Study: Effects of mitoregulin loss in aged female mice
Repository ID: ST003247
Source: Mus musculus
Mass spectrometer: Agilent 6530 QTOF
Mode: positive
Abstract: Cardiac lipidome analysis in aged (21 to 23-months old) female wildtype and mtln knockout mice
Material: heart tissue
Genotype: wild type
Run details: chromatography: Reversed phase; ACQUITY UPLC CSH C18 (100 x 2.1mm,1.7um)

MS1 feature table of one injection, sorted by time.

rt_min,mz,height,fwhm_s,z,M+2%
12.75,806.564,3.8e3,47,-,-
12.77,1040.859,1.8e4,10,1,24
12.77,1052.859,1.3e4,9,1,99
12.77,1064.856,1.2e4,6,1,60
12.77,1078.871,7.9e3,7,1,63
12.77,990.695,7.7e3,6,-,-
12.77,1046.812,7.6e3,6,1,38
12.77,1050.842,2.4e3,6,-,-
12.77,1025.807,1.9e3,4,-,-
12.78,999.741,2.5e4,6,1,42
12.78,768.664,1.1e4,6,1,22
12.78,856.734,1.0e4,12,1,-
12.78,647.452,9.8e3,7,1,-
12.78,857.733,6.6e3,7,-,-
12.78,954.826,2.5e3,5,-,-
12.78,1050.835,2.3e3,8,1,-
12.79,1015.710,9.4e3,6,1,50
12.79,1021.801,6.8e3,9,-,-
12.79,1545.038,6.3e3,9,1,51
12.79,921.998,5.4e3,7,-,-
12.80,899.706,1.8e4,16,1,-
12.80,862.780,1.8e4,7,1,-
12.80,991.707,1.2e4,8,1,-
12.80,873.691,7.6e3,10,-,-
12.80,977.760,7.0e3,6,-,-
12.80,915.680,6.0e3,14,1,-
12.80,239.222,2.9e3,15,-,-
12.81,876.796,1.2e4,7,1,19
12.81,797.659,9.4e3,6,1,17
12.81,813.640,3.2e3,6,1,-
12.83,331.159,5.2e3,17,-,-
12.83,261.131,5.2e3,16,-,-
12.83,911.712,3.6e3,6,-,-
12.83,1057.849,2.2e3,11,1,-
12.84,823.675,2.0e4,7,1,17
12.84,839.651,5.9e3,6,1,25
12.84,680.477,3.2e3,74,-,-
12.85,242.283,2.6e3,16,-,-
12.85,478.389,2.6e3,120,-,-
12.85,875.770,2.2e3,6,-,-
12.86,902.813,2.5e4,11,1,22
12.86,906.751,2.3e4,7,1,-
12.88,967.712,2.5e4,9,-,-
12.88,953.747,2.0e4,4,-,-
12.88,937.729,3.1e3,6,-,-
12.88,962.808,2.3e3,9,-,-
12.90,932.766,2.9e4,9,1,-
12.90,941.695,1.7e4,9,1,37
12.90,935.772,3.4e3,11,-,-
12.92,865.663,1.0e4,8,1,28
12.92,835.603,2.2e3,22,-,-
12.93,1676.380,2.5e3,7,1,72
12.93,886.767,2.1e3,6,-,-
12.96,901.781,6.4e3,4,-,-
12.96,965.690,4.1e3,5,1,-
12.96,890.792,3.5e3,11,-,-
12.97,976.746,1.6e4,4,-,-
12.97,1014.836,1.5e4,6,1,-
12.97,1445.012,1.3e4,8,1,41
12.97,784.713,7.9e3,7,1,23
12.97,1475.979,7.6e3,9,1,56
12.97,991.704,7.5e3,6,-,-
12.97,958.780,7.4e3,9,1,37
12.97,912.775,4.5e3,14,1,-
12.97,1018.721,3.3e3,4,1,-
12.97,1427.988,3.1e3,9,1,42
12.97,705.575,2.7e3,6,1,-
12.97,1046.812,2.1e3,7,-,-
12.98,1040.853,2.5e4,7,1,50
12.98,770.697,2.3e4,6,1,18
12.98,1453.993,2.0e4,8,1,42
12.98,891.674,1.8e4,8,1,24
12.98,1054.866,1.7e4,7,1,-
12.98,1001.752,1.2e4,7,-,-
12.98,1066.866,1.2e4,8,1,-
12.98,943.824,1.1e4,6,-,-
12.98,1080.883,8.1e3,8,1,31
12.98,1476.977,7.0e3,7,1,-
12.98,993.713,4.2e3,7,-,-
12.98,683.594,3.6e3,6,1,-
12.98,984.794,3.4e3,8,1,-
12.98,1026.833,3.2e3,7,1,-
12.98,1048.821,2.9e3,7,1,-
12.98,240.152,2.1e3,154,-,-
12.99,977.766,9.0e3,6,-,-
13.00,756.681,2.0e3,8,1,-
13.01,1022.802,1.1e4,6,1,-
13.01,256.175,4.6e3,298,-,-
13.03,938.805,1.8e4,6,1,-
13.03,1022.814,1.1e4,17,1,-
13.03,920.187,2.3e3,7,-,-
13.03,780.697,2.2e3,11,1,-
13.04,1497.034,1.9e4,9,1,44
13.05,885.747,4.0e3,9,-,-
13.05,1480.008,3.8e3,10,1,50
13.05,915.683,3.6e3,7,-,-
13.06,316.320,7.4e3,119,-,-
13.06,778.599,6.5e3,6,2,-
13.06,879.736,3.3e3,7,-,-
13.06,899.362,3.2e3,6,-,-
13.07,288.289,1.7e4,141,1,-
13.09,937.788,5.5e3,11,-,-
13.09,984.847,4.6e3,4,-,-
13.09,1064.781,3.4e3,9,1,-
13.10,911.776,3.3e3,9,-,-
13.11,196.125,1.9e3,11,-,-
13.12,637.013,1.1e4,6,2,-
13.12,806.716,8.0e3,9,1,16
13.13,941.693,2.3e4,9,-,-
13.13,1273.018,5.6e3,8,1,44
13.13,962.797,4.5e3,11,1,-
13.13,369.349,3.0e3,10,1,-
13.15,936.786,7.7e3,6,-,-
13.15,1088.786,1.9e3,6,1,56
13.16,976.822,2.8e4,7,1,-
13.16,832.733,1.9e4,12,1,19
13.16,688.596,8.8e3,6,1,14
13.16,961.792,4.3e3,14,-,-
13.16,988.816,3.3e3,9,-,-
13.16,240.152,2.2e3,72,-,-
13.16,356.351,2.1e3,7,1,-
13.16,985.803,1.9e3,4,-,-
13.17,1040.861,3.0e3,6,-,-
13.17,1054.875,2.4e3,11,-,-
13.17,1049.837,2.0e3,10,1,-
13.18,1003.839,1.9e4,8,-,-
13.18,1020.861,4.5e3,8,-,-
13.19,1028.852,7.0e3,11,1,-
13.19,1068.884,5.5e3,18,1,-
13.19,1228.913,2.8e3,10,1,44
13.19,1020.733,2.2e3,9,1,-
13.20,1001.815,5.9e3,7,-,-
13.20,1082.902,3.9e3,18,1,33
13.22,866.736,4.1e3,6,1,-
13.22,877.733,2.4e3,4,-,-
13.23,989.847,2.6e4,5,-,-
13.23,945.739,3.8e3,6,-,-
13.24,928.798,2.9e4,3,-,-
13.24,989.838,2.6e4,8,-,-
13.24,929.817,1.6e4,6,1,-
13.24,944.840,3.9e3,4,-,-
13.25,1042.873,1.8e4,11,1,-
13.25,495.427,1.3e4,6,2,-
13.25,1056.887,1.3e4,10,1,30
13.25,863.705,6.7e3,6,-,-
13.25,994.729,5.1e3,4,-,-
13.25,765.570,4.0e3,9,-,-
13.25,958.780,3.9e3,8,1,-
13.25,849.690,2.8e3,5,-,-
13.25,225.209,2.6e3,9,-,-
13.25,388.253,1.9e3,43,-,-
13.26,977.756,2.0e4,5,-,-
13.26,903.739,6.9e3,7,-,-
13.26,876.714,6.4e3,7,1,-
13.26,984.801,5.2e3,9,1,-
13.26,261.131,5.1e3,10,1,-
13.26,548.499,2.7e3,43,-,-
13.26,892.696,2.2e3,9,-,-
13.26,211.193,1.9e3,8,-,-
13.26,492.402,1.9e3,19,1,-
13.28,889.720,1.2e4,6,-,-
13.28,317.143,1.0e4,9,1,-
13.28,303.128,8.0e3,11,1,-
13.28,331.159,4.7e3,8,1,-
13.28,905.701,3.9e3,3,1,35
13.28,239.221,2.7e3,7,-,-
13.28,478.386,2.6e3,28,-,-
13.28,835.595,2.0e3,28,-,-
13.29,283.175,4.9e3,333,-,-
13.30,768.703,1.9e4,6,1,16
13.30,838.785,6.7e3,6,1,20
13.30,799.673,5.0e3,6,1,-
13.30,852.790,4.8e3,5,1,22
13.31,882.750,1.9e4,6,1,-
13.31,1023.814,7.1e3,7,-,-
13.31,838.776,6.9e3,5,1,19
13.31,1080.888,3.2e3,7,-,-
13.32,878.812,1.7e4,7,1,21
13.32,866.799,5.8e3,6,-,-
13.32,1066.875,4.3e3,7,1,-
13.32,1429.998,2.2e3,9,1,44
13.33,944.718,1.8e4,8,1,-
13.33,1447.030,9.1e3,8,1,40
13.33,1421.011,3.2e3,9,1,50
13.35,369.350,5.2e3,8,1,-
13.35,1422.007,2.3e3,10,1,-
13.36,1473.049,8.9e3,7,1,44
13.37,969.721,1.8e4,16,-,-
13.37,970.738,1.3e4,8,-,-
13.37,977.812,9.1e3,5,-,-
13.37,1456.017,2.5e3,8,1,44
13.39,939.758,2.6e3,10,-,-
13.41,825.691,1.8e4,5,1,19
13.41,1001.815,6.6e3,4,-,-
13.41,941.818,6.1e3,15,-,-
13.41,841.663,4.8e3,5,-,-
13.41,1058.900,3.5e3,5,-,-
13.41,1500.053,3.1e3,4,-,-
13.41,915.780,2.8e3,6,-,-
13.41,1046.896,1.9e3,6,-,-
13.42,961.799,1.3e4,8,1,-
13.42,1680.414,1.2e4,6,1,73
13.42,1654.396,5.4e3,6,1,-
13.43,903.813,1.9e4,4,-,-
13.43,867.681,1.7e4,6,-,-
13.43,869.688,4.6e3,6,-,-
13.43,835.735,1.9e3,7,1,-
13.44,850.769,1.6e4,6,-,-
13.44,933.857,9.9e3,6,-,-
13.44,1025.837,8.7e3,8,-,-
13.44,854.722,2.4e3,6,-,-
13.44,548.503,1.9e3,4,-,-
13.45,1058.906,4.5e3,5,1,30
13.45,330.338,2.3e3,9,-,-
13.46,239.149,1.5e4,331,-,-
13.48,358.365,2.2e3,49,-,-
13.49,914.803,7.5e3,10,1,-
13.49,887.769,4.4e3,5,-,-
13.49,855.738,3.3e3,10,1,-
13.49,1040.789,3.2e3,8,1,-
13.50,875.434,4.7e3,4,-,-
13.52,881.751,5.6e3,6,1,-
13.54,901.461,1.3e4,5,-,-
13.55,881.760,5.8e3,7,1,-
13.55,1066.815,4.4e3,7,1,-
13.56,985.882,2.4e4,9,1,-
13.56,940.814,9.8e3,16,-,-
13.56,1066.802,4.5e3,9,1,-
13.56,356.351,2.3e3,23,-,-
13.56,1068.841,1.9e3,6,-,-
13.57,939.810,7.9e3,11,-,-
13.58,910.783,2.3e4,16,-,-
13.60,782.719,2.3e3,6,1,-
13.61,808.735,9.2e3,9,1,20
13.61,1070.899,2.1e3,13,-,-
13.62,943.712,2.0e4,7,1,-
13.62,962.810,9.9e3,14,1,65
13.62,917.691,4.8e3,5,1,-
13.63,978.839,2.7e4,7,1,-
13.63,316.319,7.4e3,21,-,-
13.63,330.334,2.6e3,25,-,-
13.63,1301.043,2.4e3,6,1,41
13.65,1004.854,1.9e4,9,1,-
13.65,922.003,4.5e3,25,-,-
13.65,256.176,4.3e3,59,-,-
13.65,651.031,4.0e3,7,2,-
13.67,369.349,2.4e4,7,1,-
13.67,947.765,3.3e3,6,-,-
13.67,990.831,3.0e3,11,-,-
13.68,344.227,4.2e3,30,-,-
13.69,905.798,1.7e4,3,1,-
13.69,1044.886,1.4e4,8,1,-
13.69,1058.901,8.6e3,9,1,36
13.69,1030.870,5.9e3,10,1,-
13.69,890.804,4.1e3,6,-,-
13.69,1423.021,3.8e3,8,1,43
13.70,969.724,2.4e4,7,1,-
13.70,1026.839,8.2e3,11,1,-
13.70,839.705,4.0e3,6,1,26
13.70,991.838,2.1e3,8,-,-
13.73,865.720,1.4e4,6,1,20
13.73,647.456,5.3e3,22,1,-
13.74,891.735,1.8e4,5,1,25
13.74,972.873,9.3e3,6,-,-
13.74,317.143,8.1e3,10,1,-
13.74,303.128,7.3e3,11,1,-
13.74,261.130,4.8e3,16,-,-
13.74,908.724,3.1e3,4,-,-
13.74,548.499,2.5e3,11,-,-
13.74,391.282,2.4e3,14,-,-
13.74,225.207,2.1e3,11,-,-
13.75,331.158,3.4e3,11,-,-
13.75,770.731,3.1e3,5,-,-
13.75,751.560,2.7e3,30,-,-
13.75,478.386,2.7e3,12,-,-
13.77,917.782,4.5e3,7,-,-
13.78,509.444,3.3e3,7,2,-
13.78,388.253,1.8e3,32,1,-
13.80,945.737,2.5e4,6,-,-
13.80,971.750,1.5e4,6,1,33
13.80,1017.885,9.0e3,5,-,-
13.80,947.747,8.0e3,9,-,-
13.80,647.463,4.6e3,10,-,-
13.80,834.602,2.7e3,11,1,-
13.80,1012.889,2.6e3,8,-,-
13.81,980.865,2.4e4,6,1,-
13.81,997.747,3.5e3,10,-,-
13.81,751.568,2.6e3,10,-,-
13.83,1050.856,2.3e3,7,1,69
13.83,1024.860,2.3e3,7,-,-
13.84,834.758,2.4e4,7,-,-
13.84,885.862,8.9e3,6,-,-
13.84,1060.927,5.8e3,9,1,33
13.84,217.105,5.4e3,49,-,-
13.84,858.831,4.3e3,6,1,-
13.84,990.868,2.2e3,6,1,-
13.86,910.789,2.9e4,8,1,-
13.86,866.819,2.4e4,6,1,20
13.86,1026.853,1.1e4,8,1,33
13.86,1046.911,9.3e3,9,1,32
13.86,283.176,4.8e3,33,-,-
13.86,836.763,4.2e3,8,-,-
13.86,857.829,4.2e3,6,-,-
13.86,1639.471,3.0e3,4,1,-
13.86,1641.514,2.4e3,4,-,-
13.86,967.830,2.2e3,4,-,-
13.87,962.820,2.3e4,8,1,28
13.87,827.716,1.8e4,6,-,-
13.87,843.686,4.5e3,4,1,27
13.87,801.696,3.2e3,5,1,22
13.87,941.781,2.9e3,3,-,-
13.87,1634.494,2.7e3,5,1,-
13.87,1632.430,2.2e3,4,1,-
13.88,1658.444,5.9e3,5,1,-
13.88,1660.482,5.2e3,5,-,-
13.88,1665.488,4.1e3,4,1,66
13.88,1661.523,3.4e3,5,1,-
13.88,1691.499,2.6e3,5,1,69
13.89,869.700,1.4e4,7,1,29
13.89,1684.456,1.4e4,4,1,75
13.89,1653.493,3.4e3,5,1,68
13.90,330.337,2.4e3,33,-,-
13.92,1681.528,6.3e3,6,-,-
13.92,891.820,2.6e3,6,-,-
13.93,369.353,5.9e3,11,1,-
13.93,1682.501,2.4e3,6,-,-
13.94,895.723,2.3e4,11,1,-
13.94,882.773,4.3e3,9,-,-
13.94,666.621,2.9e3,10,1,-
13.95,575.509,2.0e3,5,-,-
13.96,857.771,4.2e3,11,1,-
13.96,1042.819,2.8e3,11,1,43
13.97,883.785,5.2e3,14,1,24
13.99,903.492,1.2e4,6,-,-
13.99,601.524,2.6e3,9,-,-
14.02,224.129,2.7e3,27,-,-
14.03,186.058,1.5e4,17,1,-
14.03,1068.831,3.8e3,8,1,39
14.05,195.123,1.7e4,94,-,-
14.05,974.881,8.1e3,6,-,-
14.05,194.118,3.1e3,23,-,-
14.05,358.369,2.3e3,33,-,-
14.06,288.291,1.8e4,33,1,-
14.06,239.149,1.5e4,33,-,-
14.06,988.900,4.4e3,9,-,-
14.06,356.353,2.3e3,33,-,-
14.06,317.324,2.0e3,143,-,-
14.07,909.812,1.4e4,7,1,11
14.08,1000.864,2.8e3,6,-,-
14.09,948.798,8.2e3,4,1,-
14.09,856.777,3.3e3,8,-,-
14.10,947.754,1.0e4,14,-,-
14.10,967.850,2.3e3,14,-,-
14.12,810.759,1.5e4,7,1,17
14.12,1060.931,6.5e3,10,1,-
14.12,992.877,3.1e3,5,1,-
14.13,945.740,6.9e3,5,-,-
14.14,1006.883,1.0e4,8,1,-
14.14,1046.915,9.5e3,9,1,-
14.14,921.860,9.0e3,7,-,-
14.14,1032.900,4.4e3,7,1,-
14.15,907.809,2.2e4,6,-,-
14.15,971.753,2.1e4,6,1,-
14.15,880.772,1.6e4,6,-,-
14.15,981.821,7.0e3,6,-,-
14.16,948.834,8.2e3,4,-,-
14.16,841.732,3.7e3,8,1,19
14.16,832.778,2.3e3,11,1,-
14.18,118.086,7.7e3,16,1,-
14.18,1016.024,2.2e3,6,1,38
14.19,1072.928,2.2e3,9,1,-
14.20,867.746,1.5e4,8,1,22
14.20,344.230,4.2e3,33,-,-
14.20,478.391,3.0e3,16,1,-
14.20,772.757,2.5e3,6,1,-
14.22,998.909,2.6e4,17,1,21
14.22,131.162,5.1e3,16,-,-
14.22,911.749,3.7e3,6,-,-
14.23,919.783,1.9e4,6,-,-
14.23,858.794,8.9e3,6,1,-
14.23,921.764,7.4e3,4,-,-
14.23,647.461,5.6e3,17,1,-
14.23,885.806,4.7e3,7,-,-
14.23,391.286,2.9e3,16,1,-
14.23,224.128,2.5e3,17,-,-
14.23,663.457,1.9e3,18,-,-
14.25,1055.902,1.1e4,6,1,30
14.25,1143.008,8.5e3,6,1,35
14.25,1157.023,7.8e3,7,1,35
14.25,764.577,7.1e3,17,1,-
14.25,886.821,2.5e3,8,-,-
14.26,317.146,1.4e4,11,1,-
14.26,983.820,1.2e4,5,-,-
14.26,1028.869,9.2e3,9,1,38
14.26,261.132,6.7e3,14,1,-
14.26,331.161,5.8e3,11,1,-
14.26,999.780,4.2e3,6,-,-
14.26,225.209,3.8e3,10,-,-
14.26,680.485,2.7e3,25,1,-
14.26,211.194,2.6e3,11,-,-
